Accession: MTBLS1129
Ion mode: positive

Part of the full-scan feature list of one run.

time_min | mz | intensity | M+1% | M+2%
7.06 | 552.332 | 2.7e4 | 47 | -
7.06 | 535.359 | 2.5e4 | 35 | -
7.06 | 530.374 | 1.9e4 | - | -
7.06 | 283.661 | 1.0e4 | - | -
7.06 | 797.537 | 9.7e3 | 59 | -
7.06 | 291.646 | 9.1e3 | 37 | -
7.06 | 303.192 | 9.1e3 | 46 | -
7.06 | 839.521 | 8.2e3 | 88 | -
7.06 | 370.363 | 6.1e3 | - | -
7.06 | 388.204 | 5.0e3 | 40 | -
7.07 | 290.663 | 3.9e4 | - | -
7.07 | 546.775 | 3.1e4 | - | -
7.07 | 554.336 | 1.7e4 | 63 | -
7.07 | 808.025 | 1.4e4 | 67 | -
7.07 | 375.214 | 8.1e3 | 66 | -
7.07 | 585.827 | 5.7e3 | - | -
7.07 | 289.647 | 5.6e3 | - | -
7.07 | 312.162 | 5.6e3 | 32 | -
7.07 | 571.305 | 4.8e3 | 72 | -
7.07 | 600.401 | 2.3e4 | 27 | -
7.07 | 625.314 | 1.8e4 | - | -
7.07 | 323.638 | 1.6e4 | 31 | -
7.07 | 592.346 | 1.3e4 | 39 | 24
7.07 | 626.303 | 1.1e4 | 23 | 24
7.07 | 546.894 | 7.7e3 | - | -
7.08 | 646.278 | 1.8e4 | 47 | 21
7.08 | 315.650 | 7.0e3 | 50 | -
7.08 | 332.628 | 6.8e3 | 51 | -
7.08 | 630.305 | 6.5e3 | - | -
7.08 | 632.945 | 5.4e3 | 68 | -
7.08 | 631.327 | 2.5e4 | 26 | -
7.08 | 614.337 | 9.2e3 | 27 | -
7.08 | 622.383 | 7.2e3 | 30 | -
7.11 | 214.917 | 7.0e3 | - | -
7.11 | 84.960 | 1.0e4 | - | -
7.11 | 724.529 | 7.8e3 | - | -
7.11 | 400.274 | 5.9e3 | - | -
7.12 | 273.646 | 1.1e4 | 30 | -
7.12 | 142.979 | 9.9e3 | - | -
7.12 | 225.911 | 7.2e3 | - | -
